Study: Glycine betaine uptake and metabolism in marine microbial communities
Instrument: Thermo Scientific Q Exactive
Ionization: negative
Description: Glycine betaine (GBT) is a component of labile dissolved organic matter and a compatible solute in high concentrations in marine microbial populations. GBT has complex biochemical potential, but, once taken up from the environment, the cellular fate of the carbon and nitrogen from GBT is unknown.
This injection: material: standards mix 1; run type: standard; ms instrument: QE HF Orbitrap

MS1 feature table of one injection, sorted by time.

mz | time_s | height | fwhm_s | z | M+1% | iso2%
120.0556 | 1133 | 8.4e5 | 8 | - | - | -
143.1068 | 1133 | 2.9e5 | 46 | - | - | -
60.9570 | 1133 | 2.2e5 | 15 | - | - | -
135.0303 | 1133 | 1.4e5 | 9 | - | - | -
206.9521 | 1133 | 1.1e5 | 13 | - | - | -
123.0189 | 1134 | 1.9e5 | 16 | - | - | -
179.0568 | 1134 | 1.5e5 | 9 | - | - | -
141.0006 | 1134 | 9.0e4 | 10 | - | - | -
61.0269 | 1135 | 2.8e5 | 15 | - | - | -
166.0535 | 1136 | 1.1e5 | 6 | - | - | -
240.9461 | 1136 | 9.0e4 | 7 | - | - | -
60.9674 | 1137 | 3.3e5 | 5 | - | - | -
280.9058 | 1137 | 1.2e5 | 8 | - | - | -
85.0283 | 1137 | 1.2e5 | 9 | - | - | -
89.0232 | 1137 | 1.0e5 | 14 | - | - | -
134.9810 | 1138 | 1.0e5 | 8 | - | - | -
135.9441 | 1141 | 1.2e5 | 21 | - | - | -
61.0176 | 1144 | 4.7e5 | 10 | - | - | -
60.9565 | 1144 | 2.8e5 | 27 | - | - | -
72.0079 | 1144 | 1.7e5 | 79 | - | - | -
105.9348 | 1144 | 1.1e5 | 8 | - | - | -
128.0343 | 1144 | 1.0e5 | 9 | - | - | -
165.0774 | 1145 | 1.4e5 | 10 | - | - | -
256.9465 | 1145 | 1.3e5 | 6 | - | - | -
89.0133 | 1145 | 1.1e5 | 9 | - | - | -
203.0934 | 1145 | 8.9e4 | 9 | - | - | -
216.0888 | 1146 | 2.0e5 | 8 | - | - | -
188.9537 | 1146 | 8.3e4 | 12 | - | - | -
80.0105 | 1147 | 1.4e5 | 36 | - | - | -
162.0777 | 1147 | 8.6e4 | 5 | - | - | -
121.0509 | 1148 | 6.0e5 | 13 | - | - | -
150.0664 | 1148 | 5.0e5 | 7 | - | - | -
95.0239 | 1148 | 5.0e5 | 8 | - | - | -
86.0236 | 1148 | 4.9e5 | 18 | - | - | -
125.0346 | 1148 | 3.5e5 | 12 | - | - | -
149.0460 | 1148 | 3.3e5 | 12 | - | - | -
76.9868 | 1148 | 2.2e5 | 12 | - | - | -
113.0346 | 1148 | 1.7e5 | 10 | - | - | -
150.0299 | 1148 | 1.6e5 | 17 | - | - | -
98.0348 | 1148 | 1.4e5 | 8 | - | - | -
129.0911 | 1148 | 1.3e5 | 14 | - | - | -
184.0622 | 1148 | 1.3e5 | 11 | - | - | -
138.0299 | 1148 | 1.2e5 | 8 | - | - | -
122.0349 | 1149 | 9.0e5 | 7 | - | - | -
134.0350 | 1149 | 8.4e5 | 8 | - | - | -
82.0286 | 1149 | 8.4e5 | 9 | - | - | -
163.0617 | 1149 | 8.2e5 | 10 | - | - | -
120.0557 | 1149 | 7.9e5 | 8 | - | - | -
82.0399 | 1149 | 6.9e5 | 8 | - | - | -
171.0668 | 1149 | 6.3e5 | 8 | - | - | -
105.0447 | 1149 | 6.3e5 | 9 | - | - | -
107.0240 | 1149 | 6.2e5 | 9 | - | - | -
123.0553 | 1149 | 5.7e5 | 7 | - | - | -
108.0192 | 1149 | 5.7e5 | 9 | - | - | -
121.0397 | 1149 | 4.9e5 | 8 | - | - | -
93.0082 | 1149 | 4.5e5 | 8 | - | - | -
110.0349 | 1149 | 4.5e5 | 10 | - | - | -
124.0506 | 1149 | 4.3e5 | 8 | - | - | -
189.0776 | 1149 | 4.2e5 | 8 | - | - | -
111.0553 | 1149 | 4.1e5 | 9 | - | - | -
138.0663 | 1149 | 3.8e5 | 12 | - | - | -
147.0667 | 1149 | 3.6e5 | 9 | - | - | -
152.0457 | 1149 | 3.4e5 | 9 | - | - | -
137.0347 | 1149 | 2.8e5 | 12 | - | - | -
161.0461 | 1149 | 2.8e5 | 7 | - | - | -
173.0461 | 1149 | 2.6e5 | 7 | - | - | -
140.0456 | 1149 | 2.5e5 | 8 | - | - | -
146.0715 | 1149 | 2.4e5 | 9 | - | - | -
146.0350 | 1149 | 2.3e5 | 11 | - | - | -
172.0621 | 1149 | 2.1e5 | 11 | - | - | -
135.0554 | 1149 | 2.0e5 | 9 | - | - | -
161.0825 | 1149 | 1.9e5 | 8 | - | - | -
178.0617 | 1149 | 1.9e5 | 11 | - | - | -
96.0556 | 1149 | 1.9e5 | 16 | - | - | -
225.0891 | 1149 | 1.8e5 | 9 | - | - | -
120.0192 | 1149 | 1.8e5 | 9 | - | - | -
201.0778 | 1149 | 1.7e5 | 10 | - | - | -
94.0286 | 1149 | 1.5e5 | 25 | - | - | -
134.0714 | 1149 | 1.5e5 | 8 | - | - | -
133.9840 | 1149 | 1.4e5 | 34 | - | - | -
205.0727 | 1149 | 1.2e5 | 14 | - | - | -
100.0029 | 1149 | 1.1e5 | 23 | - | - | -
304.9209 | 1149 | 1.1e5 | 12 | - | - | -
166.0536 | 1149 | 7.8e4 | 7 | - | - | -
199.0622 | 1149 | 7.5e4 | 7 | - | - | -
280.9056 | 1150 | 1.3e5 | 7 | - | - | -
131.0815 | 1151 | 1.8e5 | 35 | - | - | -
227.8548 | 1151 | 1.9e5 | 30 | - | - | -
159.0303 | 1151 | 8.9e4 | 9 | - | - | -
173.1038 | 1152 | 5.2e5 | 36 | - | - | -
228.0889 | 1154 | 1.5e5 | 11 | - | - | -
88.0028 | 1156 | 1.2e5 | 11 | - | - | -
105.9348 | 1158 | 2.6e5 | 5 | - | - | -
339.9044 | 1158 | 1.4e5 | 11 | - | - | -
171.1382 | 1158 | 1.1e5 | 15 | - | - | -
131.0353 | 1160 | 8.4e5 | 4 | - | - | -
130.0400 | 1160 | 6.5e5 | 4 | - | - | -
157.0512 | 1160 | 6.3e5 | 4 | - | - | -
90.0086 | 1160 | 5.5e5 | 4 | - | - | -
171.0668 | 1160 | 5.4e5 | 6 | - | - | -
175.0619 | 1160 | 4.6e5 | 3 | - | - | -
187.0619 | 1160 | 2.5e5 | 4 | - | - | -
213.0727 | 1160 | 1.5e5 | 24 | - | - | -
165.0186 | 1161 | 1.4e5 | 10 | - | - | -
61.0173 | 1162 | 5.6e5 | 20 | - | - | -
140.9646 | 1163 | 2.9e5 | 166 | - | - | -
101.0344 | 1164 | 1.2e5 | 11 | - | - | -
141.0005 | 1165 | 1.0e5 | 18 | - | - | -
206.9520 | 1166 | 1.1e5 | 11 | - | - | -
163.0617 | 1167 | 8.3e5 | 4 | - | - | -
134.0350 | 1167 | 7.4e5 | 4 | - | - | -
121.0509 | 1167 | 7.0e5 | 6 | - | - | -
150.0664 | 1167 | 6.1e5 | 8 | - | - | -
107.0240 | 1167 | 5.5e5 | 9 | - | - | -
95.0239 | 1167 | 5.4e5 | 9 | - | - | -
98.0236 | 1167 | 5.1e5 | 24 | - | - | -
175.0619 | 1167 | 4.9e5 | 7 | - | - | -
125.0346 | 1167 | 4.8e5 | 4 | - | - | -
121.0397 | 1167 | 4.7e5 | 4 | - | - | -
65.9972 | 1167 | 4.6e5 | 5 | - | - | -
149.0460 | 1167 | 4.4e5 | 9 | - | - | -
186.0779 | 1167 | 3.5e5 | 5 | - | - | -
60.9567 | 1167 | 3.1e5 | 23 | - | - | -
166.0614 | 1167 | 2.9e5 | 6 | - | - | -
67.0290 | 1167 | 2.8e5 | 11 | - | - | -
137.0347 | 1167 | 2.7e5 | 13 | - | - | -
164.0457 | 1167 | 2.6e5 | 9 | - | - | -
150.0299 | 1167 | 2.5e5 | 4 | - | - | -
140.0455 | 1167 | 2.2e5 | 8 | - | - | -
172.0623 | 1167 | 2.2e5 | 7 | - | - | -
84.0079 | 1167 | 2.1e5 | 19 | - | - | -
139.0503 | 1167 | 2.0e5 | 15 | - | - | -
108.0556 | 1167 | 1.8e5 | 9 | - | - | -
228.0888 | 1167 | 1.3e5 | 7 | - | - | -
173.9768 | 1167 | 6.8e4 | 9 | - | - | -
93.0082 | 1168 | 2.6e5 | 9 | - | - | -
60.9788 | 1168 | 2.3e5 | 36 | - | - | -
216.0888 | 1168 | 1.8e5 | 32 | - | - | -
112.9981 | 1168 | 1.6e5 | 17 | - | - | -
227.8584 | 1168 | 2.0e5 | 15 | - | - | -
100.0029 | 1168 | 9.9e4 | 10 | - | - | -
61.0271 | 1169 | 2.4e5 | 18 | - | - | -
117.0186 | 1169 | 1.5e5 | 22 | - | - | -
72.0079 | 1170 | 1.8e5 | 59 | - | - | -
116.0243 | 1170 | 1.5e5 | 7 | - | - | -
110.0349 | 1171 | 4.5e5 | 4 | - | - | -
76.0028 | 1171 | 3.7e5 | 10 | - | - | -
123.0189 | 1171 | 1.8e5 | 9 | - | - | -
205.1593 | 1171 | 1.4e5 | 32 | - | - | -
72.9919 | 1171 | 1.3e5 | 9 | - | - | -
164.0821 | 1171 | 1.0e5 | 9 | - | - | -
304.9207 | 1171 | 1.0e5 | 12 | - | - | -
156.9424 | 1174 | 2.5e5 | 5 | - | - | -
94.9794 | 1175 | 9.1e5 | 150 | - | - | -
61.0046 | 1175 | 2.6e5 | 10 | - | - | -
256.9111 | 1175 | 1.3e5 | 7 | - | - | -
89.0232 | 1175 | 1.2e5 | 14 | - | - | -
138.0187 | 1175 | 1.2e5 | 9 | - | - | -
165.0185 | 1175 | 1.2e5 | 10 | - | - | -
188.9538 | 1175 | 1.0e5 | 14 | - | - | -
140.0456 | 1176 | 1.7e5 | 6 | - | - | -
61.0173 | 1178 | 7.2e5 | 5 | - | - | -
213.0727 | 1178 | 1.7e5 | 9 | - | - | -
272.9241 | 1178 | 1.2e5 | 17 | - | - | -
129.0911 | 1178 | 1.2e5 | 29 | - | - | -
232.9240 | 1178 | 8.3e4 | 8 | - | - | -
134.9808 | 1179 | 1.3e5 | 14 | - | - | -
108.0385 | 1180 | 1.3e5 | 11 | - | - | -
121.0509 | 1185 | 8.0e5 | 14 | - | - | -
133.0510 | 1185 | 5.1e5 | 11 | - | - | -
171.0669 | 1185 | 5.0e5 | 16 | - | - | -
90.0086 | 1185 | 4.3e5 | 9 | - | - | -
161.0461 | 1185 | 3.6e5 | 16 | - | - | -
177.0776 | 1185 | 3.5e5 | 11 | - | - | -
172.0622 | 1185 | 2.7e5 | 12 | - | - | -
164.0458 | 1185 | 2.5e5 | 11 | - | - | -
144.0558 | 1185 | 2.3e5 | 21 | - | - | -
133.0397 | 1185 | 1.8e5 | 22 | - | - | -
178.0616 | 1185 | 1.8e5 | 19 | - | - | -
135.0554 | 1185 | 1.6e5 | 11 | - | - | -
228.0889 | 1185 | 1.6e5 | 11 | - | - | -
120.0192 | 1185 | 1.5e5 | 12 | - | - | -
156.0559 | 1185 | 1.0e5 | 11 | - | - | -
131.0353 | 1185 | 8.0e5 | 10 | - | - | -
118.0400 | 1185 | 5.6e5 | 11 | - | - | -
157.0511 | 1185 | 4.1e5 | 20 | - | - | -
146.0715 | 1185 | 2.0e5 | 33 | - | - | -
132.9833 | 1186 | 4.0e5 | 258 | - | - | -
61.0368 | 1186 | 1.4e5 | 12 | - | - | -
112.9981 | 1186 | 1.2e5 | 17 | - | - | -
122.0349 | 1187 | 9.2e5 | 13 | - | - | -
134.0350 | 1187 | 8.1e5 | 10 | - | - | -
120.0556 | 1187 | 7.1e5 | 15 | - | - | -
107.0239 | 1187 | 7.1e5 | 9 | - | - | -
82.0399 | 1187 | 6.4e5 | 10 | - | - | -
110.0348 | 1187 | 6.4e5 | 9 | - | - | -
108.0192 | 1187 | 6.3e5 | 4 | - | - | -
95.0239 | 1187 | 6.3e5 | 9 | - | - | -
124.0506 | 1187 | 6.2e5 | 9 | - | - | -
150.0664 | 1187 | 5.8e5 | 17 | - | - | -
